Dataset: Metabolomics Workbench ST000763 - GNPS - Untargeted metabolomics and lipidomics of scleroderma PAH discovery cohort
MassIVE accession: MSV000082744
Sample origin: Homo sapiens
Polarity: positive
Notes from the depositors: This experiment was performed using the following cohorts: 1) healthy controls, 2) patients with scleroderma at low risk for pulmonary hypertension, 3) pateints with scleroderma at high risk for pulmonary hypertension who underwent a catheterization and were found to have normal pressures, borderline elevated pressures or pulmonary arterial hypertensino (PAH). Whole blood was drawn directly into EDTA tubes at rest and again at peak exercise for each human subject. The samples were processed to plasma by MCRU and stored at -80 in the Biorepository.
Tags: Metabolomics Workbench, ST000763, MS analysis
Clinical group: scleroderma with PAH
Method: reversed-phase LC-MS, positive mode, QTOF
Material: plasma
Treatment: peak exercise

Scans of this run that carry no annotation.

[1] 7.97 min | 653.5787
59.0621:174 60.0649:21 95.0866:9 236.2361:50 355.3174:122 380.2841:36 380.2978:18 576.5621:44 635.5968:47 635.6273:140 653.5749:999

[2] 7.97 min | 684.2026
147.0649:13 207.0313:27 221.0848:42 266.9994:22 281.0510:32 295.1042:10 341.0183:183 355.0692:148 400.9845:16 429.0887:285 474.9996:11 489.0539:11 684.2025:999

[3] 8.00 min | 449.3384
59.0636:438 84.0820:21 162.9466:17 264.2649:37 350.3311:30 350.3445:64 389.2701:18 407.2206:28 419.3117:47 419.3225:42 420.3099:106 428.8068:43 449.3375:999

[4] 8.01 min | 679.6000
59.0625:563 100.1115:23 262.2502:45 266.2821:35 380.2808:24 382.3023:18 579.5868:86 580.5971:158 602.5911:56 603.5818:67 603.6013:19 679.5980:999

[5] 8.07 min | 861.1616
184.0729:186 640.6014:119 693.5959:31 715.5756:31 764.5427:33 764.5831:211 787.6541:33 801.6855:92 802.5782:33 802.6013:33 802.6895:999 802.7762:50 823.6381:228 823.6653:918 824.7063:51 831.1479:336 839.5587:51 839.5784:34 839.6058:85 861.1573:812

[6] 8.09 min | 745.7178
184.0727:32 262.2525:68 264.2682:111 610.5881:94 628.6000:999 646.6112:337 745.7142:343

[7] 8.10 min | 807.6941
184.0735:91 185.0772:13 624.4991:14 624.5721:34 624.5984:8 624.6254:42 666.6049:9 748.5013:17 748.6151:230 807.6829:999

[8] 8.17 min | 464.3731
74.0991:546 88.1149:79 100.1121:68 162.9425:18 165.0427:18 222.0254:31 234.1390:21 279.1464:35 343.0100:142 404.3098:42 429.0774:29 434.3338:182 464.3688:999

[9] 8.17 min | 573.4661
59.0621:121 59.0745:18 237.2430:7 253.9851:8 573.4674:999

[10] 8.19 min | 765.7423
102.1298:52 132.1363:36 184.0667:47 282.2636:49 282.2868:58 283.2773:39 300.2884:33 579.5246:46 579.5370:60 579.5665:112 580.5367:486 630.6397:58 647.6198:39 648.6266:277 666.6416:999 691.5533:41 706.4907:41 748.4949:53 765.7520:272

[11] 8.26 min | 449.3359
59.0633:487 350.3410:107 366.1982:15 366.2067:25 410.3321:123 419.3381:337 419.8171:27 419.8416:27 428.3406:21 428.8310:59 449.3405:999

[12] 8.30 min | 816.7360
124.9995:49 184.0726:999 185.0752:360 758.5699:36 798.6929:160 814.0915:62

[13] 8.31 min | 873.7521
184.0732:145 815.6996:999 873.7515:196

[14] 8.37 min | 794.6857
184.0733:244 264.2685:59 611.4919:11 614.6255:40 616.6384:16 632.6266:14 735.5301:60 794.6807:999

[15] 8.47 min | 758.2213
147.0656:15 184.0734:41 207.0309:12 221.0837:25 266.9958:7 281.0497:147 295.1020:9 326.9628:13 341.0174:62 355.0695:49 369.1169:7 400.9870:7 415.0353:48 429.0877:77 475.0064:7 503.1056:103 758.2204:999

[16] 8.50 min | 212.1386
57.0721:50 58.0640:50 82.0646:60 84.0862:101 87.0189:123 89.0642:42 119.0635:72 128.0452:349 129.1448:25 133.0872:127 152.0901:27 168.1474:229 170.0976:224 170.1270:43 177.1210:176 195.1063:154 195.1233:490 212.1388:999

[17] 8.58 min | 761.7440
184.0727:958 185.0760:161 264.2673:73 278.2858:85 310.3117:63 337.2720:37 614.6411:38 626.6167:102 644.6316:999 662.6413:336 744.5382:81 761.7544:243

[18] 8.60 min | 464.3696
74.0979:623 88.1135:45 147.0704:22 162.9458:28 222.0201:20 264.2628:29 280.1292:40 321.2111:22 343.0161:41 381.2145:41 413.8142:27 419.3133:25 425.3281:33 429.0996:63 431.0994:40 434.3351:371 434.3605:19 447.1152:81 447.3206:64 447.3459:32 464.3697:999

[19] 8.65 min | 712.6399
74.0984:131 88.1111:21 327.2318:11 369.3437:13 512.3784:5 625.6372:51 676.6660:10 694.6639:15 695.5933:11 712.6437:999

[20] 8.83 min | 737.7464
88.1133:423 264.2684:148 282.2792:22 614.6237:60 632.6332:723 650.6436:284 737.7468:999

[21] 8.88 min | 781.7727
132.1386:863 146.9836:58 184.0725:268 223.0462:47 476.3277:84 597.4774:45 598.4904:346 598.5583:88 682.6666:89 716.5734:68 721.6178:47 722.4840:443 722.5459:52 722.5571:60 728.6138:86 746.6260:445 781.7707:999

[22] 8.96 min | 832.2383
147.0648:6 184.0731:55 185.0766:6 207.0320:8 221.0833:33 266.9991:9 281.0510:56 295.1035:7 341.0200:20 355.0701:179 400.9883:6 415.0375:23 429.0878:32 503.1085:30 577.1263:16 649.5181:28 772.6088:18 773.5080:39 815.2162:12 832.2375:999

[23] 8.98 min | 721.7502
59.0636:89 88.1136:209 184.0714:97 266.2829:34 268.2976:37 282.3126:36 337.2745:51 370.3552:41 451.2201:110 580.5378:471 604.6470:83 622.6508:974 634.6437:240 686.6133:109 686.7061:41 689.5734:95 704.5690:29 721.7553:999

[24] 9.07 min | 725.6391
59.0629:138 335.1266:6 542.4937:14 652.6635:7 666.4842:24 725.6401:999

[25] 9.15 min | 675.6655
360.3512:389 638.5858:37 640.6266:999 641.6876:52 642.0892:62 642.2992:53 642.4822:33 642.6658:185 642.8813:66 658.6377:80 675.6635:97

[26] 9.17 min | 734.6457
88.1153:52 184.0729:999 337.2438:46 337.2741:41 356.9778:128 366.2101:72 367.3384:107 369.3532:524 439.3795:78 551.4927:70 609.2549:297 635.6718:47 641.6299:75 669.3480:112 696.5756:137 699.3736:59

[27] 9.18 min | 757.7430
83.0868:61 100.1128:746 337.2412:32 338.2458:24 697.5889:92 757.7413:999

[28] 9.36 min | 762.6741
100.1117:59 184.0728:130 185.0747:11 295.2246:16 369.3514:24 463.3769:15 465.3883:10 489.3925:27 495.4368:16 517.4187:11 519.4445:16 521.4492:11 545.4535:9 547.4781:12 549.4884:10 575.5011:31 577.5239:19 663.4473:9 680.6212:20 702.6284:71 744.7189:51 762.6677:999

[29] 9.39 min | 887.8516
88.1129:84 184.0761:56 574.4879:88 575.4973:142 576.5050:110 578.5253:35 600.5070:40 602.5117:27 717.5900:82 743.6235:37 744.6483:24 770.7360:126 780.5644:28 782.7407:120 786.5999:280 788.7394:143 800.6528:44 800.7459:67 827.6900:27 827.7159:55 870.7253:114 887.8508:999

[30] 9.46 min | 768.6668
151.0754:122 184.0723:867 191.1021:70 205.1274:86 338.3423:104 469.4185:152 470.4170:184 521.4469:131 522.4609:64 523.4576:73 549.4891:97 550.4811:144 551.4824:100 579.5269:63 627.5292:385 709.5059:62 709.5345:65 732.7225:118 750.7302:999 751.6353:311 766.1998:76 766.2442:76

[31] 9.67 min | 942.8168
201.1631:55 203.1792:58 267.2103:57 269.2260:65 285.2216:62 287.2362:56 337.2751:255 339.2895:33 359.2579:35 361.2731:32 597.4889:332 621.4877:895 623.5031:999 625.5169:41 645.4888:292 647.5026:137 907.7171:35 925.7292:461 939.7352:42

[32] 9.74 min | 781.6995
59.0626:56 184.0719:60 185.0790:11 223.0443:19 474.3338:12 475.3238:22 476.3190:38 575.5067:10 576.4965:17 598.4905:55 716.5815:12 721.4851:23 722.4608:28 722.4999:47 722.5538:15 728.6052:21 734.5873:15 745.6283:13 746.6204:172 764.6246:15 764.6559:16 781.6931:999

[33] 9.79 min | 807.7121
59.0627:40 184.0722:212 185.0751:22 369.3451:12 495.4453:51 519.4415:53 525.4515:21 525.4912:16 527.4667:21 547.4691:16 575.5031:58 579.5486:12 624.5054:22 624.5931:15 725.5605:32 748.5123:25 748.5537:28 772.6608:26 789.7734:33 789.8009:14 804.9977:14 807.7088:999

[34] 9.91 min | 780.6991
184.0714:111 475.3279:28 481.4246:138 493.4277:39 495.4410:107 507.4392:194 509.4533:80 521.4545:135 523.4744:101 535.4697:138 537.4877:58 563.5043:143 575.5005:12 577.5175:35 591.5331:27 597.4894:76 721.4755:79 744.7550:28 745.6202:116 762.7681:76 763.6537:19 780.7058:999

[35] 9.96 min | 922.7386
285.2195:66 286.2237:59 337.2726:64 338.2774:61 339.2869:86 340.2926:66 574.4902:60 575.4957:131 576.5059:190 577.5073:190 599.5017:107 600.5067:229 601.5150:524 602.5214:723 603.5243:999 621.4875:65 622.4893:270 623.4952:395 624.5054:294 625.5101:344 627.5243:67 905.7504:756

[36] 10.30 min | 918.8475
88.0761:34 88.1134:308 603.5335:48 605.5517:27 612.8852:31 613.8925:423 614.8951:108 918.8396:999

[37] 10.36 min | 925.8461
203.1788:80 269.2261:79 287.2372:117 288.2399:64 339.2894:65 341.3050:84 577.5193:360 578.5224:551 603.5347:608 604.5380:999 605.5488:134 606.5533:231 623.5024:171 624.5067:359 625.5198:160 626.5222:336 627.5346:139 628.5386:280 651.5323:71 652.5375:161 890.7678:56 908.7783:581

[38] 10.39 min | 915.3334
609.8637:47 610.8730:417 611.8792:455 612.8852:279 613.8913:107 614.8942:14 915.3323:999

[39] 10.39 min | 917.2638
611.8787:136 612.8848:999 613.8920:683 614.8958:79

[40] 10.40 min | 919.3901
612.8851:54 613.8910:577 614.8953:999 615.8997:106

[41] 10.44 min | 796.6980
83.0872:12 100.1122:174 184.0737:36 367.1942:19 368.1967:18 369.3485:8 495.4373:25 523.4714:76 551.4996:34 579.5295:16 695.5718:39 796.6976:999

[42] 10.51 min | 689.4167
175.1540:33 203.1818:47 369.3512:999 370.3523:917 672.5820:85

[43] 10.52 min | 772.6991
83.0865:22 100.1134:270 184.0743:37 343.1936:49 344.1909:40 369.3530:15 772.6966:999

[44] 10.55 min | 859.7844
551.5057:34 559.5059:43 562.5267:57 564.5379:64 575.4944:75 577.5165:999 579.5345:151 603.5342:661 605.5451:44 758.5674:95 841.7616:41

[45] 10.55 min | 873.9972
252.2641:76 263.2307:109 265.2948:102 573.4897:184 574.4983:196 574.5880:331 575.5044:690 576.5048:999 576.6020:220 577.5012:93 578.5056:93 599.4954:343 600.5082:772 601.5326:118 602.5107:142 617.6123:72 758.5795:212 786.6104:621 838.7266:251 856.7399:505 856.8180:97 856.8379:376

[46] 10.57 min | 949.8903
88.0777:42 88.1132:259 89.1162:77 102.1264:92 581.4512:33 602.5248:48 603.5325:99 604.5333:68 604.5607:68 612.8901:404 613.8810:182 613.9009:319 614.8949:80 644.9398:735 645.9443:999 646.9509:37 646.9721:67 650.5054:31 650.5275:50 931.8895:67 932.7299:37 932.7776:167

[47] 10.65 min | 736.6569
88.0769:172 88.1133:102 116.1428:15 179.0007:7 431.2834:12 683.5652:9 701.5714:33 736.6589:999

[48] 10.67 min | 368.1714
84.0822:193 88.1120:999 95.0906:231 100.1072:197 101.0591:159 131.0903:181 135.0753:137 147.1194:239 154.0991:245 161.1315:200 199.9602:111 213.1641:230 220.2185:175 233.2211:361 266.1375:579 267.0870:258 280.1036:330 281.0951:507 281.1404:198 286.1141:133 350.2516:148 368.1731:681

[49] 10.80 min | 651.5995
81.0718:25 95.0861:11 147.1156:11 161.1274:19 175.1464:12 193.1899:13 203.1728:14 219.2091:14 233.2246:25 243.2072:21 247.2380:11 287.2766:35 299.2731:11 301.2898:17 313.2907:12 349.3192:26 363.3246:249 369.3522:285 371.3697:12 375.3232:62 443.3842:19 651.6088:999

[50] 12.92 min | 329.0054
80.9749:31 88.1129:87 98.9852:885 102.1276:35 104.9914:39 128.9535:29 174.9921:366 176.9888:201 181.0513:55 247.0081:74 251.0004:205 252.9968:384 262.9801:37 268.9264:30 269.1884:47 270.1508:73 329.0073:999

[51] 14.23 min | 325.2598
84.0819:57 88.1132:999 100.1107:31 127.0862:54 139.0139:32 196.1453:58 208.1696:57 222.9737:56 223.1073:158 224.1059:46 224.1368:49 238.1549:148 240.1689:32 242.1856:119 264.9890:134 266.1830:36 283.1737:77 325.2616:726

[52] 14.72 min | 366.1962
88.1131:555 201.0458:110 223.1062:61 279.0932:999 282.1810:42 331.2508:33 366.2002:396

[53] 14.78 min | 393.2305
71.0874:54 100.1121:59 149.0233:999 150.0268:984 151.0289:593 167.0355:150 168.0367:136 169.0392:128 271.9464:38 272.9428:49 280.1650:107 281.1667:152 287.8903:54 297.9149:98 310.1801:62 315.0141:38 315.9269:71 332.9543:101 333.0081:42 333.0266:55 349.0180:45 351.1965:42

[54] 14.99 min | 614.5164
83.0865:10 100.1130:209 252.9815:9 266.9977:14 281.0155:47 295.0321:18 309.0435:8 549.3216:12 551.3035:7 563.3416:57 579.3732:64 579.5358:12 597.3848:25 597.4546:25 614.5164:999

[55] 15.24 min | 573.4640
59.0634:216 261.1074:9 453.1782:10 455.2176:20 490.2305:12 513.1816:65 513.2775:11 573.4662:999

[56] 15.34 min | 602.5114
88.0768:66 88.1133:347 525.2224:31 537.2579:14 602.5139:999

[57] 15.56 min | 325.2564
84.0812:61 88.1132:999 127.0866:56 181.0609:49 196.1076:32 196.1435:59 208.1693:42 222.9763:30 223.1080:173 224.1058:43 224.1377:39 238.1544:181 242.1854:97 264.9857:157 266.1840:49 283.1734:84 308.2581:57 325.2601:764

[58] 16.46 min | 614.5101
83.0871:10 100.1129:205 252.9844:8 266.9979:19 281.0148:49 295.0300:14 309.0466:10 549.3336:11 551.3046:10 563.3409:46 579.3729:64 579.5399:14 597.3885:25 597.4410:6 597.4709:15 614.5170:999

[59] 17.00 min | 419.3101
57.0732:33 71.0871:100 85.1025:74 88.1137:82 89.1180:41 127.1471:78 149.0233:568 167.0344:44 239.1320:44 254.9818:35 275.1614:131 287.0128:30 293.1748:97 314.9665:114 336.1615:100 336.2049:64 340.9414:115 358.9507:207 359.0121:54 384.3096:21 402.3372:26 419.3128:999

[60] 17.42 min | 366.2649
88.1133:594 201.0452:104 223.1091:55 279.0937:999 282.1807:39 324.1909:37 331.2549:33 366.2599:275

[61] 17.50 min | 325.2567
84.0822:63 88.1132:999 100.1123:31 127.0868:59 181.0615:57 196.1058:45 196.1434:53 208.1680:46 223.1060:149 224.1082:54 224.1358:55 224.1747:39 238.1552:177 241.1199:32 242.1453:41 242.1857:140 264.9865:202 266.1528:44 283.1609:39 283.1805:73 308.1619:32 325.2599:731

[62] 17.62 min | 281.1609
84.0821:188 85.0410:82 98.9764:207 100.9760:173 127.0864:306 150.0280:83 151.0286:120 158.9970:66 159.0332:69 160.9870:485 161.0328:166 180.0741:66 197.1019:191 198.0874:68 198.1204:107 198.1601:90 221.0443:127 221.0607:67 221.0930:79 222.1241:89 239.1499:402 281.1635:999

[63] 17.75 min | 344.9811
98.9844:28 104.9922:213 165.0036:37 180.9776:64 181.0151:299 222.9056:41 225.0069:43 241.0716:63 262.9814:904 263.0182:60 285.0604:37 328.0104:43 328.0817:195 344.9848:999
